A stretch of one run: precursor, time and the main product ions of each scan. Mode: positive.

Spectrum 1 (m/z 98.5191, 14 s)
{76.007, 112}; {87.011, 618}; {88.962, 122}; {90.956, 259}; {96.017, 999}; {97.014, 77}

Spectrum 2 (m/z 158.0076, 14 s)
{78.990, 68}; {79.003, 177}; {81.078, 61}; {83.068, 98}; {84.070, 119}; {84.086, 102}; {88.000, 95}; {88.989, 54}; {90.952, 107}; {91.003, 72}; {97.014, 431}; {98.991, 54}; {104.005, 77}; {106.997, 142}; {111.081, 56}; {112.029, 86}; {115.013, 72}; {117.009, 58}; {117.976, 54}; {118.952, 102}; {124.978, 133}; {125.009, 163}; {125.967, 58}; {133.987, 398}; {134.945, 61}; {134.989, 86}; {135.980, 56}; {136.957, 56}; {140.150, 380}; {140.171, 100}; {140.964, 61}; {142.988, 999}; {143.991, 165}; {148.165, 70}; {152.000, 79}; {154.988, 65}

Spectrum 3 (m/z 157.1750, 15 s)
{82.059, 95}; {83.068, 345}; {83.091, 66}; {84.090, 246}; {93.052, 168}; {105.011, 54}; {106.999, 50}; {108.914, 41}; {110.077, 999}; {111.083, 68}; {140.149, 654}; {141.151, 48}; {146.035, 42}; {157.176, 506}

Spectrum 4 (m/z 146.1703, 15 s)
{83.051, 50}; {84.052, 162}; {84.088, 999}; {93.054, 40}; {94.100, 40}; {112.116, 113}; {129.144, 177}; {130.092, 121}; {142.991, 76}

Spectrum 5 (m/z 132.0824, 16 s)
{86.103, 193}; {87.063, 74}; {87.085, 52}; {90.062, 999}; {102.099, 51}; {114.077, 64}; {116.078, 43}; {132.083, 788}

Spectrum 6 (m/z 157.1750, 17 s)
{82.060, 350}; {83.068, 535}; {83.105, 46}; {84.073, 74}; {84.086, 67}; {93.052, 427}; {94.042, 49}; {95.066, 154}; {107.008, 80}; {110.077, 999}; {111.024, 44}; {111.081, 174}; {121.047, 54}; {140.149, 664}; {141.058, 54}; {141.152, 62}; {157.173, 528}

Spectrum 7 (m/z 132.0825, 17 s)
{84.966, 41}; {86.078, 45}; {86.104, 811}; {87.064, 112}; {87.084, 66}; {90.062, 999}; {102.099, 62}; {114.073, 48}; {132.083, 952}

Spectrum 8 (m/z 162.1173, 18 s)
{84.050, 122}; {84.088, 67}; {84.965, 39}; {85.036, 504}; {86.038, 34}; {95.020, 26}; {97.013, 20}; {102.097, 334}; {103.046, 347}; {103.103, 29}; {104.053, 24}; {120.085, 34}; {121.053, 23}; {130.057, 32}; {134.947, 26}; {157.045, 20}; {162.117, 999}

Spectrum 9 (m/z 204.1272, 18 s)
{84.086, 151}; {85.036, 999}; {130.070, 43}; {144.107, 130}; {145.056, 52}; {204.130, 129}

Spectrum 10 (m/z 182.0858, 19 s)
{91.061, 999}; {92.066, 92}; {95.056, 335}; {97.016, 59}; {105.052, 121}; {107.057, 123}; {111.031, 50}; {113.971, 41}; {119.055, 503}; {120.057, 64}; {121.070, 47}; {123.050, 567}; {124.043, 47}; {136.081, 486}; {137.087, 54}; {147.049, 69}; {150.063, 48}; {182.087, 73}

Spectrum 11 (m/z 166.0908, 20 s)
{79.063, 75}; {84.967, 114}; {93.078, 48}; {95.055, 44}; {103.061, 285}; {120.087, 999}; {121.089, 55}

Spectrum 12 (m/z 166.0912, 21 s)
{79.062, 45}; {84.967, 133}; {93.078, 78}; {103.061, 340}; {105.051, 41}; {120.087, 999}; {121.090, 67}

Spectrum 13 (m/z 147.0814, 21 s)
{84.052, 999}; {84.088, 381}; {102.061, 48}; {130.054, 144}

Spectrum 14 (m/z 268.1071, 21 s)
{95.068, 53}; {110.040, 80}; {119.039, 90}; {136.067, 999}; {137.051, 559}; {234.954, 105}

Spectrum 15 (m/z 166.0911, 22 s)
{79.062, 80}; {84.967, 187}; {91.062, 44}; {93.077, 61}; {95.056, 55}; {102.975, 48}; {103.061, 439}; {120.087, 999}; {121.090, 63}

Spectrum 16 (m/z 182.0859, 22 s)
{79.002, 50}; {80.058, 72}; {84.967, 280}; {86.103, 59}; {90.957, 169}; {91.062, 999}; {92.065, 99}; {94.045, 59}; {95.056, 430}; {97.017, 57}; {97.975, 72}; {100.951, 52}; {104.005, 54}; {105.053, 104}; {109.076, 183}; {113.969, 118}; {113.983, 95}; {119.055, 509}; {121.074, 109}; {123.050, 719}; {124.056, 54}; {124.982, 79}; {125.008, 81}; {129.000, 56}; {129.972, 59}; {131.980, 88}; {136.081, 714}; {141.967, 57}; {142.990, 104}; {147.048, 170}; {153.046, 70}; {155.039, 52}; {157.012, 82}; {163.972, 77}; {170.969, 72}; {172.999, 61}

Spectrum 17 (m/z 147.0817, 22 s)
{84.052, 999}; {84.088, 430}; {84.966, 45}; {85.055, 58}; {111.030, 76}; {130.055, 195}

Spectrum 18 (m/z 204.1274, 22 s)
{81.045, 97}; {84.052, 147}; {84.966, 205}; {85.036, 999}; {86.041, 99}; {86.106, 171}; {90.951, 67}; {95.124, 91}; {98.984, 61}; {102.976, 134}; {103.045, 56}; {110.037, 78}; {113.028, 58}; {116.987, 84}; {117.032, 76}; {119.008, 108}; {128.007, 76}; {129.085, 71}; {131.063, 97}; {133.094, 63}; {134.014, 87}; {138.940, 56}; {138.994, 95}; {141.993, 80}; {142.978, 63}; {144.107, 82}; {145.055, 99}; {151.082, 91}; {157.006, 119}; {158.994, 160}; {170.993, 63}; {174.988, 212}; {176.985, 188}; {183.022, 69}; {192.030, 76}; {204.124, 298}

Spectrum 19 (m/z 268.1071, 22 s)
{84.967, 62}; {94.050, 44}; {110.080, 73}; {119.040, 63}; {136.068, 999}; {137.050, 642}; {218.957, 70}; {234.957, 151}; {252.966, 65}

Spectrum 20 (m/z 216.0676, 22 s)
{74.982, 72}; {78.995, 77}; {84.966, 999}; {86.956, 77}; {88.992, 67}; {96.052, 90}; {97.996, 74}; {102.974, 146}; {114.953, 74}; {114.977, 72}; {118.925, 85}; {119.010, 103}; {122.974, 116}; {123.018, 87}; {125.014, 123}; {129.966, 80}; {130.070, 85}; {132.038, 141}; {132.979, 72}; {133.974, 77}; {136.081, 67}; {146.997, 118}; {156.073, 82}; {158.991, 80}; {165.013, 92}; {174.997, 252}; {176.023, 72}; {176.983, 80}; {183.020, 100}; {184.975, 116}; {188.956, 69}; {189.001, 195}; {190.965, 72}; {198.989, 87}; {199.992, 80}; {211.016, 72}

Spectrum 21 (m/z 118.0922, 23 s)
{74.969, 30}; {84.945, 30}; {84.967, 171}; {85.992, 38}; {92.034, 25}; {93.076, 25}; {93.955, 22}; {97.015, 32}; {98.982, 25}; {102.060, 56}; {102.974, 53}; {103.061, 215}; {104.004, 93}; {105.051, 58}; {118.092, 999}

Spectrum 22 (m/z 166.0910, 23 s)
{84.967, 303}; {93.077, 83}; {95.056, 61}; {102.977, 42}; {103.061, 366}; {105.053, 47}; {120.087, 999}; {121.091, 59}

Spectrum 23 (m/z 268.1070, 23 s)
{98.987, 41}; {110.042, 50}; {112.999, 52}; {136.067, 999}; {137.052, 547}; {199.991, 55}; {203.945, 52}; {216.949, 47}; {218.960, 158}; {234.955, 281}; {236.950, 49}; {248.969, 60}; {252.965, 82}; {253.971, 49}

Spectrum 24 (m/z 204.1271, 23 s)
{84.966, 650}; {85.037, 999}; {87.002, 86}; {93.038, 97}; {97.017, 118}; {102.980, 86}; {103.998, 111}; {104.967, 100}; {105.075, 97}; {119.006, 121}; {125.992, 121}; {128.958, 221}; {133.965, 114}; {136.079, 86}; {138.935, 128}; {140.969, 176}; {142.981, 173}; {143.077, 111}; {144.005, 183}; {145.021, 97}; {146.060, 118}; {158.013, 162}; {158.982, 245}; {160.990, 183}; {163.034, 90}; {166.962, 145}; {173.990, 97}; {174.982, 249}; {176.027, 97}; {176.983, 311}; {178.987, 90}; {179.011, 135}; {181.981, 93}; {184.971, 124}; {190.996, 200}; {196.985, 93}

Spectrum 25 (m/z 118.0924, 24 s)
{84.966, 190}; {85.994, 72}; {90.950, 28}; {93.047, 59}; {93.077, 36}; {94.998, 136}; {97.016, 64}; {100.953, 111}; {102.059, 67}; {102.964, 59}; {103.062, 283}; {104.004, 404}; {118.093, 999}

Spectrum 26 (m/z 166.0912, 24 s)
{79.062, 95}; {84.967, 435}; {93.078, 77}; {102.977, 57}; {103.060, 517}; {105.051, 51}; {107.057, 79}; {120.086, 999}

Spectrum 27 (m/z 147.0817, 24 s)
{79.008, 92}; {84.051, 999}; {84.088, 416}; {84.967, 618}; {85.070, 77}; {86.066, 57}; {93.017, 53}; {97.017, 181}; {101.119, 49}; {110.979, 106}; {119.922, 59}; {130.057, 84}; {131.053, 47}; {134.948, 43}; {143.989, 47}

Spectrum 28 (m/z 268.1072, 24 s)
{84.966, 71}; {100.996, 42}; {110.044, 90}; {110.076, 40}; {119.042, 145}; {130.971, 48}; {136.067, 999}; {136.980, 54}; {137.052, 601}; {152.953, 45}; {198.933, 41}; {216.945, 59}; {218.961, 123}; {230.935, 46}; {234.953, 561}; {236.965, 78}; {248.967, 210}; {252.966, 103}

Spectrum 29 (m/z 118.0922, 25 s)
{74.964, 52}; {75.069, 44}; {76.988, 80}; {84.965, 185}; {87.052, 42}; {91.062, 56}; {93.077, 40}; {94.998, 114}; {97.002, 126}; {99.102, 50}; {100.952, 54}; {102.976, 34}; {103.062, 96}; {104.002, 461}; {105.011, 32}; {105.045, 68}; {106.012, 36}; {113.008, 68}; {115.012, 42}; {118.092, 999}

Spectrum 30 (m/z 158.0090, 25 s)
{74.940, 49}; {74.982, 45}; {79.005, 158}; {84.967, 276}; {90.022, 65}; {94.999, 51}; {96.999, 140}; {97.013, 191}; {97.965, 58}; {102.975, 222}; {106.035, 73}; {106.969, 243}; {107.000, 122}; {110.985, 158}; {115.011, 58}; {118.947, 53}; {120.029, 47}; {120.988, 116}; {124.981, 111}; {125.011, 176}; {126.975, 89}; {130.018, 45}; {131.985, 62}; {133.946, 69}; {133.984, 554}; {134.952, 58}; {134.986, 80}; {136.003, 82}; {140.159, 87}; {142.991, 999}; {143.047, 56}; {143.141, 58}; {143.989, 200}; {147.001, 127}; {149.035, 45}; {152.961, 109}

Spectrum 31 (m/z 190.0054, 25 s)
{84.050, 62}; {84.088, 139}; {84.967, 999}; {86.105, 70}; {88.049, 65}; {93.020, 75}; {97.015, 101}; {103.058, 75}; {106.997, 178}; {111.029, 137}; {111.089, 106}; {114.976, 65}; {118.090, 67}; {125.967, 72}; {126.031, 62}; {128.942, 67}; {130.052, 106}; {132.107, 65}; {134.948, 168}; {134.986, 85}; {136.935, 72}; {139.028, 65}; {140.973, 124}; {149.006, 72}; {156.970, 147}; {158.990, 364}; {160.987, 132}; {162.973, 108}; {170.962, 80}; {171.976, 137}; {172.993, 77}; {174.981, 121}; {176.982, 106}; {177.005, 93}; {178.998, 108}; {183.997, 67}

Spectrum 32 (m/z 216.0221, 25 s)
{84.967, 999}; {92.906, 73}; {92.994, 45}; {97.000, 75}; {100.997, 184}; {102.979, 122}; {108.965, 47}; {116.987, 60}; {119.007, 156}; {122.975, 43}; {124.971, 58}; {128.992, 98}; {132.903, 56}; {134.957, 47}; {135.001, 47}; {140.988, 87}; {147.002, 94}; {147.962, 49}; {156.978, 77}; {158.016, 49}; {158.995, 96}; {159.020, 45}; {165.010, 162}; {169.979, 45}; {174.991, 344}; {179.973, 62}; {180.026, 45}; {180.930, 49}; {183.020, 119}; {184.954, 85}; {184.973, 96}; {186.942, 62}; {189.005, 51}; {193.004, 120}; {205.000, 51}; {208.944, 77}

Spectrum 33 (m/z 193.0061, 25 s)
{74.961, 159}; {84.055, 118}; {84.968, 999}; {86.100, 130}; {97.000, 118}; {97.023, 135}; {99.031, 135}; {100.993, 130}; {102.977, 220}; {107.053, 155}; {108.089, 114}; {110.983, 281}; {114.957, 118}; {114.973, 106}; {116.920, 167}; {116.977, 114}; {117.961, 135}; {119.005, 139}; {123.969, 106}; {124.060, 122}; {131.056, 143}; {133.015, 110}; {133.987, 135}; {134.027, 126}; {135.050, 147}; {139.027, 122}; {146.002, 130}; {146.062, 110}; {146.997, 269}; {150.984, 106}; {152.957, 151}; {164.990, 106}; {184.959, 106}; {186.935, 171}; {188.975, 232}; {193.007, 265}

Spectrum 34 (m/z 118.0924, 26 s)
{76.974, 51}; {76.989, 139}; {84.968, 212}; {85.992, 97}; {87.004, 103}; {88.030, 88}; {91.063, 79}; {94.998, 294}; {97.003, 157}; {100.999, 133}; {102.960, 51}; {102.978, 179}; {103.062, 164}; {104.003, 908}; {105.010, 188}; {115.011, 85}; {118.092, 999}

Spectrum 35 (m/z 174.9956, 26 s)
{74.938, 43}; {78.991, 41}; {84.966, 999}; {87.001, 51}; {88.960, 182}; {91.902, 48}; {93.962, 43}; {95.074, 55}; {97.001, 84}; {97.034, 64}; {97.978, 57}; {100.997, 45}; {101.024, 43}; {102.955, 43}; {102.979, 161}; {104.970, 46}; {107.023, 67}; {110.081, 65}; {115.973, 46}; {116.983, 62}; {120.010, 74}; {120.086, 50}; {122.982, 51}; {128.078, 55}; {130.970, 48}; {134.952, 64}; {141.966, 45}; {153.001, 43}; {156.965, 94}; {170.966, 105}

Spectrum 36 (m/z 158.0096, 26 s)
{74.985, 68}; {84.968, 221}; {97.000, 78}; {97.014, 118}; {97.976, 108}; {99.026, 51}; {101.024, 51}; {102.974, 57}; {104.003, 360}; {105.000, 57}; {115.012, 67}; {115.977, 81}; {124.980, 123}; {125.008, 147}; {131.981, 89}; {133.960, 44}; {133.986, 550}; {134.944, 46}; {136.961, 49}; {138.940, 59}; {140.970, 49}; {141.969, 51}; {142.991, 999}; {143.961, 49}; {144.971, 45}; {147.002, 67}

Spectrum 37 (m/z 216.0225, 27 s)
{84.087, 97}; {84.967, 999}; {102.977, 280}; {104.961, 145}; {114.069, 116}; {116.008, 79}; {116.117, 97}; {129.986, 82}; {135.023, 135}; {141.109, 72}; {148.948, 97}; {156.071, 135}; {156.948, 88}; {157.002, 75}; {158.017, 88}; {159.977, 85}; {163.977, 101}; {165.010, 163}; {166.964, 82}; {168.927, 148}; {168.972, 116}; {170.946, 82}; {172.983, 79}; {174.991, 408}; {182.947, 88}; {183.022, 72}; {184.971, 245}; {186.017, 72}; {186.933, 91}; {193.003, 201}; {194.946, 113}; {196.944, 82}; {198.971, 148}; {200.109, 79}; {204.954, 72}; {211.015, 75}

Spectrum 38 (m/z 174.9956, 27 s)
{83.055, 79}; {83.984, 56}; {84.052, 182}; {84.966, 999}; {85.020, 47}; {85.060, 58}; {88.948, 47}; {90.956, 180}; {92.957, 52}; {97.014, 132}; {97.978, 130}; {101.000, 88}; {102.976, 128}; {110.912, 61}; {113.972, 61}; {116.939, 65}; {118.946, 67}; {120.959, 54}; {120.987, 56}; {122.002, 56}; {125.008, 180}; {128.941, 47}; {128.992, 92}; {134.948, 49}; {135.944, 47}; {138.969, 45}; {138.997, 52}; {143.992, 56}; {146.945, 83}; {146.999, 139}; {152.958, 164}; {156.966, 58}; {156.985, 58}; {157.091, 43}; {159.074, 45}; {170.967, 56}

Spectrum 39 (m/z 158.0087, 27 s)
{79.006, 48}; {84.966, 110}; {97.013, 81}; {102.978, 75}; {104.002, 72}; {115.976, 83}; {116.983, 64}; {125.008, 86}; {133.986, 351}; {134.946, 107}; {134.984, 46}; {142.990, 999}

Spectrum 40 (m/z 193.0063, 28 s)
{84.967, 999}; {86.103, 111}; {86.998, 45}; {88.959, 53}; {97.015, 79}; {98.992, 66}; {99.030, 98}; {100.996, 228}; {102.974, 77}; {119.005, 47}; {120.089, 62}; {120.985, 87}; {128.991, 150}; {134.946, 55}; {142.989, 64}; {151.021, 53}; {152.960, 130}; {153.994, 53}; {158.024, 68}; {161.987, 66}; {165.010, 49}; {174.979, 56}; {181.078, 56}; {183.024, 47}; {193.005, 162}

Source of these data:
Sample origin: Mus musculus
MS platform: impact
Material: ear tissue, lesion site or matched center
Treatment: Leishmania major infection
Time: 8 weeks post-infection
Extract: organic (dichloromethane:methanol 3:1)
Dataset: Leishmania major ear infection Apr 2017
Repository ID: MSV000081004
